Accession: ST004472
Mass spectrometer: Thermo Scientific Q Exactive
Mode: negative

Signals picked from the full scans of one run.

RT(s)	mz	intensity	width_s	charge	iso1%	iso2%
142	309.279	5.7e6	5	1	21	-
142	297.280	5.3e6	5	1	20	-
142	611.504	9.8e5	3	1	42	-
142	305.248	8.8e6	6	-	-	-
142	587.504	2.1e6	4	-	-	-
142	308.267	1.2e6	5	-	-	-
143	343.285	2.3e6	6	1	28	-
143	301.217	2.3e7	5	1	21	-
143	567.535	7.9e6	4	1	42	8
143	307.264	5.2e6	6	-	-	-
143	565.520	2.4e6	4	1	40	-
143	306.251	2.0e6	6	-	-	-
143	379.252	1.6e6	6	1	25	-
143	585.488	9.9e5	3	1	39	-
144	283.264	4.1e8	6	1	20	2
144	281.248	6.3e7	5	1	20	-
144	563.504	2.5e6	4	1	43	-
144	269.248	6.3e6	5	1	20	-
144	282.153	1.4e6	5	-	-	-
144	328.162	1.3e6	12	-	-	-
144	235.170	1.3e6	5	1	20	-
144	119.017	1.2e6	15	-	-	-
145	279.233	6.9e7	5	1	19	-
145	539.503	6.0e6	4	1	36	8
145	447.134	3.4e6	5	1	22	5
145	315.254	1.6e6	5	-	-	-
145	535.472	1.1e6	4	1	39	-
146	288.619	7.9e6	6	2	28	-
146	277.217	1.9e6	5	-	-	-
146	255.233	2.2e8	5	1	18	1
146	511.472	2.1e6	4	1	32	7
146	283.107	1.8e6	6	-	-	-
146	253.217	3.5e6	5	1	20	-
146	388.155	3.1e6	9	1	27	-
146	119.017	1.3e6	2	-	-	-
146	241.217	2.5e6	5	1	17	-
146	341.169	9.7e5	7	-	-	-
147	293.175	7.8e6	4	1	18	2
147	227.201	5.9e6	5	1	16	-
147	299.201	1.9e6	5	1	19	-
148	343.227	1.0e6	5	-	-	-
148	195.139	1.2e6	5	1	16	-
148	297.243	1.5e6	6	1	22	-
148	129.055	1.3e6	5	1	6	-
149	83.025	1.0e6	4	-	-	-
150	253.123	1.2e6	5	1	19	-
150	242.122	1.7e6	5	1	14	4
150	244.137	1.4e6	5	1	14	6
150	199.170	2.0e6	5	-	-	-
153	296.617	7.7e6	6	2	32	-
153	269.212	1.0e6	5	-	-	-
155	461.249	5.7e6	6	2	50	-
155	695.311	2.0e6	7	1	42	9
155	923.504	1.7e6	6	1	49	-
156	171.139	1.8e6	6	1	11	-
156	270.618	1.3e6	5	2	36	-
156	155.108	1.0e6	5	1	11	-
156	233.154	9.1e5	7	1	18	-
156	417.231	9.1e5	6	-	-	-
158	149.009	2.0e6	7	1	4	-
158	165.041	1.2e7	7	1	4	8
158	166.040	1.2e6	7	-	-	-
159	157.123	5.8e6	5	1	10	-
159	333.091	1.4e6	9	1	17	-
160	205.159	7.7e6	5	1	15	1
160	343.170	3.7e6	5	1	26	-
160	202.090	2.4e6	5	1	9	4
160	297.047	1.8e6	8	-	-	-
161	78.919	3.7e6	7	-	-	-
161	314.078	2.4e6	5	-	-	-
161	91.022	1.8e6	5	1	5	4
161	315.075	1.7e6	5	-	-	-
161	313.078	1.2e7	5	-	-	-
161	189.004	4.7e6	6	1	7	2
161	416.022	2.9e6	4	1	12	-
161	268.930	2.0e6	4	1	8	100
161	117.019	1.9e6	11	-	-	-
162	445.353	3.3e6	6	1	26	-
162	119.017	1.6e6	16	-	-	-
162	161.009	1.1e6	10	-	-	-
162	211.134	1.0e6	5	-	-	-
163	143.107	1.9e6	6	-	-	-
163	89.024	1.2e6	7	-	-	-
163	101.024	2.3e6	8	-	-	-
164	512.268	1.5e7	6	1	28	-
164	434.265	1.3e7	6	1	26	4
164	374.245	1.3e7	6	1	22	-
164	239.059	1.2e7	8	1	3	1
164	439.224	8.7e6	7	1	24	-
164	248.023	8.7e6	9	1	10	1
164	437.226	8.4e6	7	-	-	-
164	555.272	5.2e6	11	1	34	8
164	110.975	4.6e6	4	-	-	-
164	417.049	3.1e6	3	1	26	-
164	511.304	2.5e6	4	1	30	-
164	417.601	2.2e6	3	1	24	-
164	509.289	1.4e6	3	-	-	-
164	417.322	4.2e8	8	1	25	4
164	507.272	1.1e7	4	1	29	-
164	389.043	3.7e6	2	2	50	-
164	483.272	2.4e6	4	1	33	-
164	498.289	2.3e6	5	1	31	-
164	381.192	1.9e6	6	1	18	-
164	420.296	1.8e6	5	1	20	-
164	395.274	6.3e6	6	-	-	-
164	223.028	5.1e6	14	-	-	-
164	248.997	4.9e6	8	1	12	6
164	397.185	1.1e6	5	1	26	-
165	403.306	5.7e6	9	1	20	-
165	723.594	1.2e6	4	1	47	-
165	413.290	1.0e6	6	-	-	-
165	415.306	9.7e5	6	-	-	-
165	420.330	2.1e6	7	-	-	-
165	496.272	9.9e5	4	1	32	-
165	216.981	8.0e6	7	1	10	6
165	357.301	2.0e6	5	1	32	-
165	240.058	1.6e6	14	-	-	-
166	393.277	2.0e7	6	1	25	-
166	389.540	5.3e6	2	-	-	-
166	695.563	3.0e6	5	-	-	-
166	438.229	1.9e6	7	-	-	-
166	241.056	1.3e6	6	-	-	-
166	687.578	1.2e6	4	1	51	-
166	179.034	1.1e6	7	1	11	-
166	246.991	1.1e6	6	-	-	-
166	349.086	9.8e5	5	-	-	-
166	389.291	7.7e8	8	1	24	3
166	283.264	6.8e7	6	1	19	2
166	296.617	1.2e7	5	2	30	-
166	367.243	5.5e6	6	-	-	-
166	667.531	3.2e6	5	-	-	-
166	417.051	2.6e6	2	1	24	-
166	554.315	1.7e6	8	-	-	-
166	412.197	1.0e6	9	-	-	-
166	530.278	1.0e6	4	-	-	-
166	255.233	7.5e7	6	1	16	1
166	78.919	2.4e7	9	-	-	-
166	264.636	2.6e6	4	2	29	-
166	396.277	1.6e6	5	-	-	-
166	95.952	1.4e6	10	-	-	-
166	390.049	1.3e6	2	1	21	-
166	659.547	9.6e5	5	-	-	-
166	392.266	1.2e6	6	-	-	-
167	329.270	2.2e6	5	-	-	-
167	668.535	1.5e6	3	1	21	-
167	696.566	1.2e6	5	1	33	-
167	409.195	4.6e6	9	-	-	-
167	368.246	1.3e6	5	-	-	-
167	80.916	2.7e7	9	-	-	-
167	365.246	1.7e7	6	1	21	-
168	389.535	5.5e6	4	1	25	3
168	411.193	4.4e6	8	-	-	-
168	375.275	5.4e6	10	1	23	-
168	431.301	3.9e6	6	1	24	-
168	389.053	3.2e6	3	1	34	-
168	467.154	1.3e6	11	-	-	-
168	417.056	1.5e6	3	1	27	-
169	361.259	1.4e7	6	1	20	3
169	119.017	2.1e6	14	-	-	-
170	413.196	2.2e6	5	1	28	-
170	389.036	1.7e6	2	-	-	-
170	449.174	1.0e6	3	1	31	33
170	473.217	3.6e7	5	1	30	5
170	263.628	1.1e7	7	2	28	-
170	528.263	7.9e6	5	1	28	-
170	389.530	2.9e6	3	-	-	-
170	126.905	2.4e6	11	-	-	-
170	279.123	1.5e6	5	-	-	-
170	488.247	9.7e5	4	-	-	-
171	87.009	1.9e6	2	-	-	-
171	94.980	2.6e6	29	-	-	-
171	155.001	1.6e6	89	-	-	-
172	433.317	2.8e6	5	1	31	6
172	87.009	2.3e6	5	-	-	-
172	126.905	2.0e6	2	-	-	-
173	445.199	1.2e6	4	1	45	17
173	373.045	1.1e6	6	-	-	-
173	512.268	2.0e7	5	1	28	-
173	516.289	3.1e6	5	-	-	-
174	225.062	3.2e6	4	1	5	6
174	514.283	8.6e7	5	1	31	3
174	165.040	5.2e6	4	1	4	8
174	126.905	1.8e6	3	-	-	-
174	115.076	1.8e6	6	1	7	-
174	461.249	2.8e6	6	2	50	-
174	491.358	1.6e6	4	1	25	6
175	885.548	1.3e6	4	-	-	-
176	121.029	4.0e6	12	1	8	-
176	144.045	7.4e6	4	1	10	-
176	463.327	2.7e6	4	1	26	-
176	158.061	2.7e6	8	1	9	-
176	410.200	2.2e6	4	1	21	-
177	365.246	1.3e7	4	1	22	32
177	393.277	6.8e6	4	1	23	32
177	439.283	1.5e6	3	1	23	34
178	330.134	1.8e6	3	2	31	-
178	530.279	1.3e6	6	1	30	-
178	620.292	1.3e6	5	-	-	-
179	578.346	4.3e6	5	1	30	-
179	524.278	1.5e6	6	1	33	-
179	602.346	9.8e6	5	1	33	7
179	619.288	3.8e6	6	-	-	-
179	500.278	2.5e6	6	1	29	4
179	580.362	1.6e6	5	1	31	-
179	582.377	1.8e7	6	1	32	6
179	554.346	1.3e7	5	1	29	5
179	480.309	5.3e6	6	-	-	-
179	452.278	3.0e6	6	1	26	4
179	626.346	2.1e6	5	-	-	-
179	599.319	3.7e6	6	1	32	8
179	554.302	2.3e6	6	1	27	26
180	481.313	1.4e6	6	1	20	-
180	524.299	1.3e6	6	1	27	-
180	558.333	9.3e6	6	1	29	30
180	530.301	6.5e6	6	1	26	31
180	578.302	4.9e6	6	1	30	29
180	464.301	1.2e6	7	-	-	-
181	172.040	2.8e6	10	-	-	-
181	159.056	1.1e6	10	1	10	-
182	204.066	1.1e6	9	-	-	-
183	71.013	9.3e5	23	-	-	-
183	179.038	9.2e5	85	1	7	-
184	197.808	1.8e6	4	-	-	-
184	258.055	1.1e6	10	1	10	-
185	195.811	1.5e6	4	-	-	-
185	816.531	1.0e6	34	-	-	-
185	199.805	9.1e5	4	-	-	-
185	224.067	2.0e6	10	1	9	-
185	160.842	1.2e6	4	-	-	-
185	162.839	1.1e6	4	-	-	-
185	73.029	9.1e5	56	-	-	-
186	141.017	1.6e6	42	-	-	-
189	85.999	2.0e6	39	-	-	-
189	134.894	2.0e6	25	-	-	-
205	127.076	9.4e5	23	-	-	-
207	840.575	1.7e6	36	-	-	-
224	126.905	1.5e6	61	-	-	-
227	254.981	2.5e6	14	1	7	4
234	159.064	1.4e6	33	1	5	-
235	158.061	1.3e7	33	-	-	-
235	283.264	4.0e6	17	1	20	2
235	144.045	2.3e6	33	-	-	-
241	80.917	3.4e6	28	-	-	-
241	78.919	2.9e6	28	-	-	-
241	255.233	5.5e6	13	1	17	1
248	189.004	2.0e6	22	-	-	-
249	293.176	3.8e6	11	1	18	-
249	89.024	1.4e6	28	1	4	-
249	117.019	1.3e6	23	1	5	-
249	329.152	9.7e5	11	-	-	-
254	248.997	9.0e6	18	1	11	4
255	101.024	1.0e6	15	1	5	-
257	157.123	1.5e6	10	1	10	-
258	143.107	1.0e6	8	1	10	-
258	555.272	1.0e6	6	1	31	6
260	512.268	1.5e6	8	1	28	-
260	241.073	3.6e6	4	1	13	-
260	762.507	9.3e5	3	1	48	-
261	514.284	2.6e6	7	1	30	3
262	95.025	2.0e6	4	1	5	-
262	87.009	1.4e6	17	-	-	-
263	840.531	1.4e6	6	1	52	38
263	864.575	1.2e6	6	1	53	-
265	816.531	2.4e6	8	1	48	39
265	840.575	2.2e6	7	1	51	-
270	792.531	1.6e6	8	1	46	36
270	816.575	1.3e6	8	1	48	15
397	204.043	1.3e6	83	-	-	-
398	168.066	5.0e6	87	-	-	-
403	150.056	1.6e6	85	1	10	-
418	293.176	3.1e6	17	-	-	-
418	329.152	1.0e6	16	1	18	31
430	287.612	2.4e6	4	2	32	-
430	295.609	2.8e6	4	2	27	-
430	288.620	2.0e6	4	2	28	-
431	512.268	4.7e6	4	1	27	-
431	219.037	3.4e6	49	-	-	-
431	296.617	2.7e6	4	-	-	-
431	556.317	2.0e6	4	1	30	-
431	554.346	1.8e6	4	1	35	6
431	221.034	1.2e6	44	-	-	-
432	514.284	3.4e7	4	1	30	4
432	558.333	2.6e7	4	1	29	32
432	530.301	2.0e7	4	1	26	32
432	578.301	1.3e7	4	1	31	31
432	480.309	7.2e6	4	1	24	4
432	599.319	7.0e6	4	1	27	6
432	554.302	5.9e6	4	1	31	28
432	619.288	5.3e6	4	1	31	8
432	452.278	3.8e6	4	1	25	-
432	582.377	2.7e6	4	1	33	7
432	500.278	2.6e6	4	1	26	3
432	602.301	2.5e6	4	1	33	27
432	524.299	1.6e6	4	1	34	13
432	524.278	1.5e6	4	1	29	-
432	602.346	1.3e6	3	1	31	-
453	464.301	1.0e6	7	-	-	-
460	409.986	1.3e6	41	-	-	-
463	357.981	1.1e6	40	-	-	-
463	462.989	1.5e6	41	-	-	-
463	464.986	1.0e6	41	-	-	-
464	248.979	2.1e6	42	-	-	-
464	328.484	1.9e6	41	-	-	-
464	330.481	1.8e6	40	-	-	-
465	355.984	1.8e6	40	-	-	-
466	108.920	1.3e6	41	-	-	-
466	140.976	1.1e7	41	-	-	-
466	142.973	1.1e7	42	-	-	-
466	195.976	8.7e6	41	-	-	-
466	70.946	7.7e6	41	-	-	-
466	87.972	7.0e6	41	-	-	-
466	193.979	6.9e6	41	-	-	-
466	72.943	5.9e6	40	-	-	-
466	89.969	4.7e6	41	-	-	-
466	144.970	3.5e6	41	-	-	-
466	125.946	2.2e6	42	-	-	-
466	123.949	2.1e6	42	-	-	-
466	354.986	1.8e6	41	-	-	-
466	246.982	1.2e6	41	-	-	-
466	74.940	1.1e6	41	-	-	-
467	301.983	2.2e6	41	-	-	-
467	356.983	2.1e6	40	-	-	-
467	303.980	1.9e6	41	-	-	-
467	250.976	1.3e6	41	-	-	-
467	106.923	1.3e6	41	-	-	-
467	299.985	1.0e6	41	-	-	-
467	331.480	1.1e6	39	-	-	-
468	329.483	2.3e6	40	-	-	-
468	327.486	9.8e5	40	-	-	-
468	199.970	9.3e5	41	-	-	-
469	197.973	4.4e6	41	-	-	-
473	101.024	2.3e6	7	1	5	-
473	124.991	2.0e6	6	1	3	5
475	92.928	1.6e6	51	-	-	-
475	302.066	2.7e6	25	1	11	34
475	216.981	1.1e6	9	1	8	-
475	94.925	1.1e6	51	-	-	-
476	144.012	1.6e6	11	1	6	-
477	100.022	1.6e6	11	-	-	-
479	303.146	2.7e6	6	-	-	-
479	157.036	2.1e6	18	-	-	-
480	160.842	1.9e6	11	1	2	100
480	139.984	1.8e6	12	-	-	-
481	226.996	2.3e6	26	1	7	35
481	261.055	2.0e6	10	1	11	5
481	122.976	1.8e6	15	-	-	-
481	134.047	1.3e6	26	-	-	-
481	258.055	1.1e6	21	-	-	-
481	182.930	2.8e6	13	1	13	47
481	134.894	1.6e6	24	-	-	-
487	209.949	7.5e6	27	-	-	-
488	211.946	1.1e6	27	-	-	-
490	210.950	9.2e5	26	-	-	-
502	197.808	2.8e6	15	1	2	45
502	195.811	2.1e6	15	1	2	-
509	89.024	1.1e7	18	1	4	-
512	103.040	1.3e7	13	1	5	1
517	189.040	9.4e6	12	-	-	-
530	147.045	1.8e6	8	-	-	-
532	218.103	7.4e7	9	1	10	-
533	254.080	7.3e6	10	1	10	32
533	281.099	1.3e7	10	1	10	2
533	437.213	6.7e6	7	1	21	3
533	146.082	9.2e5	9	1	9	-
535	204.085	1.4e6	23	-	-	-
539	203.082	1.1e7	23	-	-	-
543	147.045	2.8e6	25	1	10	-
544	164.071	7.2e7	27	-	-	-
545	165.075	7.1e6	27	1	4	-
552	209.949	1.0e6	7	1	10	17
553	160.061	2.8e6	8	1	7	2
557	130.041	1.2e6	3	1	9	-
559	130.039	1.5e6	8	-	-	-
561	116.035	1.9e6	8	1	5	-
561	349.080	2.1e6	7	1	13	2
562	146.966	4.3e6	77	-	-	-
564	130.134	1.9e6	2	-	-	-
565	268.122	1.9e6	11	1	10	3
566	119.017	2.5e6	93	-	-	-
566	201.025	2.0e6	38	-	-	-
566	126.905	1.5e6	92	-	-	-
568	130.134	2.2e6	6	-	-	-
570	144.030	9.9e5	10	-	-	-
570	146.046	3.1e6	6	1	6	-
571	128.035	8.3e6	6	1	6	-
571	237.091	1.9e7	6	1	9	4
571	337.044	6.8e6	6	1	12	2
571	187.072	3.5e6	6	1	9	1
571	360.071	2.6e6	6	-	-	-
571	231.098	2.3e6	6	1	10	-
572	305.045	1.3e6	6	1	12	6
572	216.099	1.9e6	6	1	9	-
575	134.894	4.2e6	10	-	-	-
575	136.891	1.3e6	10	-	-	-
576	130.087	2.3e8	54	1	7	-
576	116.928	1.1e6	13	-	-	-
576	94.980	1.6e6	54	-	-	-
578	226.075	1.2e6	18	-	-	-
578	130.039	3.2e6	5	-	-	-
578	132.091	1.0e6	53	-	-	-
